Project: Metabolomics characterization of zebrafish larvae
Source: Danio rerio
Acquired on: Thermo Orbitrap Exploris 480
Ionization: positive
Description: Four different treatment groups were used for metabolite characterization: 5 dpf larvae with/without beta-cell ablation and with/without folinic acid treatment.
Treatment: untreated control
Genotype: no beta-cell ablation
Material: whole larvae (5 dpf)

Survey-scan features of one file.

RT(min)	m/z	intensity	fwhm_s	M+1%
7.01	378.137	1.3e5	2	-
7.01	151.058	1.2e5	5	-
7.01	142.035	1.2e5	9	-
7.01	166.053	1.0e5	5	-
7.01	155.069	6.7e4	5	-
7.02	233.186	6.1e5	3	-
7.02	235.181	5.6e5	6	-
7.02	116.107	4.6e5	4	-
7.02	236.163	3.9e5	6	-
7.02	82.052	2.8e5	9	-
7.02	258.151	2.5e5	5	-
7.02	379.170	2.3e5	3	-
7.02	450.133	2.0e5	6	-
7.02	235.145	2.0e5	5	-
7.02	242.186	1.4e5	5	-
7.02	285.125	1.2e5	5	-
7.02	263.196	1.1e5	3	-
7.02	472.338	1.0e5	4	-
7.02	306.049	9.4e4	17	-
7.02	371.084	8.4e4	11	-
7.02	165.065	8.3e4	7	-
7.02	133.905	7.9e4	9	-
7.02	106.049	7.4e4	5	-
7.03	128.904	1.3e5	31	-
7.03	169.093	8.1e4	7	-
7.04	273.121	1.3e5	6	-
7.04	249.181	9.6e4	5	-
7.05	261.181	4.7e5	5	-
7.05	153.055	3.0e5	6	-
7.05	407.118	1.9e5	5	-
7.05	414.140	1.8e5	6	-
7.06	197.103	1.9e5	7	-
7.06	196.069	1.3e5	5	-
7.06	178.109	9.9e4	5	-
7.09	329.182	1.1e5	3	-
7.09	262.184	6.8e4	3	-
7.10	296.084	5.6e5	3	-
7.10	295.129	3.8e5	7	15
7.10	149.060	3.5e5	7	-
7.10	352.103	2.3e5	5	-
7.10	177.143	2.3e5	4	-
7.10	162.076	2.2e5	7	-
7.10	300.108	1.6e5	8	-
7.10	346.055	1.3e5	7	-
7.10	202.072	7.5e4	6	-
7.10	177.055	7.4e4	7	-
7.11	840.190	5.9e5	3	-
7.11	183.079	5.5e5	7	-
7.11	361.140	5.0e5	3	-
7.11	192.109	3.5e5	6	-
7.11	436.186	3.1e5	4	-
7.11	839.187	2.8e5	3	-
7.11	91.054	2.0e5	4	-
7.11	270.106	1.7e5	3	-
7.11	344.182	1.5e5	9	-
7.11	206.081	1.5e5	6	-
7.11	286.107	1.3e5	9	-
7.11	406.111	1.1e5	3	-
7.11	153.085	7.5e4	3	-
7.11	154.072	7.4e4	5	-
7.12	262.165	5.0e5	6	12
7.12	99.055	2.4e5	7	-
7.12	334.140	1.8e5	5	-
7.12	150.112	1.8e5	5	-
7.12	107.049	1.6e5	5	-
7.12	360.213	1.0e5	7	-
7.12	193.073	1.0e5	7	-
7.12	838.184	9.4e4	4	-
7.13	512.308	1.6e5	11	-
7.13	166.054	7.0e4	4	-
7.13	382.114	6.8e4	10	-
7.15	110.071	3.1e5	3	-
7.15	82.053	2.4e5	11	-
7.15	165.060	1.9e5	7	-
7.15	223.108	1.6e5	7	-
7.15	807.155	1.5e5	3	-
7.15	127.020	1.3e5	3	-
7.15	97.040	1.0e5	15	-
7.15	95.049	1.0e5	5	-
7.16	557.126	5.9e5	3	19
7.16	420.180	4.0e5	6	17
7.16	148.004	3.9e5	3	-
7.16	158.154	3.7e5	4	-
7.16	795.170	3.7e5	5	-
7.16	260.161	3.0e5	8	-
7.16	682.140	2.8e5	4	-
7.16	241.102	2.7e5	5	-
7.16	174.113	2.0e5	6	-
7.16	773.077	1.8e5	5	-
7.16	523.048	1.6e5	5	-
7.16	564.230	1.6e5	3	-
7.16	562.251	1.5e5	3	-
7.16	398.034	1.4e5	5	-
7.16	277.103	1.4e5	3	-
7.16	167.048	1.3e5	13	-
7.16	108.011	1.1e5	3	-
7.16	359.123	1.0e5	7	-
7.16	122.081	9.8e4	4	-
7.16	158.012	9.4e4	7	-
7.16	167.076	8.5e4	3	-
7.16	201.123	6.9e4	8	-
7.18	243.101	6.1e5	4	-
7.18	249.115	5.2e5	5	-
7.18	281.113	3.2e5	5	-
7.18	205.071	1.8e5	6	-
7.18	253.033	1.7e5	3	-
7.18	205.120	1.7e5	4	-
7.18	152.057	1.4e5	14	-
7.18	288.075	1.4e5	5	-
7.18	198.037	1.0e5	3	-
7.18	243.134	8.7e4	4	-
7.18	270.106	8.2e4	3	-
7.18	786.165	7.2e4	3	-
7.19	176.055	2.6e5	3	-
7.19	100.112	2.3e5	24	-
7.19	122.093	2.2e5	5	-
7.19	76.088	1.3e5	7	-
7.19	552.106	1.2e5	3	-
7.19	111.055	6.6e4	20	-
7.20	475.240	5.1e5	3	24
7.20	233.150	4.7e5	5	11
7.20	319.100	3.8e5	3	-
7.20	378.134	3.1e5	3	-
7.20	273.145	2.7e5	4	-
7.20	206.066	2.5e5	5	-
7.20	247.094	2.5e5	12	13
7.20	263.087	2.4e5	3	-
7.20	301.089	2.3e5	3	-
7.20	555.824	2.1e5	3	52
7.20	358.136	2.0e5	4	-
7.20	384.115	1.7e5	3	-
7.20	156.032	1.6e5	5	-
7.20	252.073	1.4e5	3	-
7.20	304.114	1.3e5	3	-
7.20	332.182	1.3e5	7	-
7.20	306.075	1.2e5	3	-
7.20	304.010	1.2e5	7	-
7.20	316.187	1.1e5	5	-
7.20	233.077	1.1e5	3	-
7.20	391.158	9.2e4	3	-
7.20	199.071	8.5e4	3	-
7.20	118.094	8.5e4	5	-
7.20	335.091	8.1e4	8	-
7.20	415.605	7.8e4	4	-
7.20	74.024	7.3e4	5	-
7.21	364.129	6.4e5	4	-
7.21	199.044	5.9e5	4	-
7.21	403.132	5.9e5	3	20
7.21	347.094	5.8e5	5	-
7.21	374.131	2.8e5	4	-
7.21	175.108	2.4e5	5	-
7.21	279.157	2.0e5	7	-
7.21	802.383	1.9e5	4	47
7.21	555.278	1.8e5	4	-
7.21	355.011	1.8e5	3	-
7.21	363.126	1.8e5	3	-
7.21	302.121	1.7e5	4	-
7.21	530.246	1.6e5	4	-
7.21	367.128	1.4e5	3	-
7.21	360.126	1.3e5	3	-
7.21	457.112	1.2e5	5	-
7.21	197.078	1.2e5	5	-
7.21	354.169	1.1e5	3	-
7.21	302.211	1.1e5	12	-
7.21	478.157	9.7e4	4	-
7.21	501.229	9.5e4	4	-
7.21	357.008	9.0e4	3	-
7.21	346.197	8.9e4	5	-
7.21	223.053	8.4e4	10	-
7.21	343.160	7.9e4	3	-
7.22	311.124	3.9e5	5	17
7.22	74.096	2.6e5	20	-
7.22	788.367	2.4e5	5	49
7.22	401.061	1.1e5	3	-
7.22	215.066	1.0e5	3	-
7.22	377.202	7.4e4	3	-
7.23	141.066	4.8e5	9	-
7.23	134.056	4.1e5	5	-
7.23	458.225	3.7e5	5	27
7.23	381.151	3.0e5	5	-
7.23	378.205	2.8e5	5	-
7.23	461.224	2.4e5	3	-
7.23	703.169	2.2e5	3	-
7.23	523.164	2.0e5	5	-
7.23	292.125	1.7e5	3	-
7.23	473.224	1.7e5	5	-
7.23	372.152	1.5e5	5	-
7.23	185.055	9.8e4	3	-
7.23	548.816	8.9e4	3	76
7.23	346.090	8.2e4	5	-
7.23	178.059	7.8e4	5	-
7.24	679.345	6.1e5	3	-
7.24	288.142	5.5e5	5	-
7.24	305.098	4.3e5	3	-
7.24	138.055	3.8e5	5	-
7.24	358.197	3.7e5	5	15
7.24	310.113	3.7e5	4	-
7.24	304.137	3.7e5	3	-
7.24	274.176	3.4e5	4	-
7.24	259.157	3.0e5	7	-
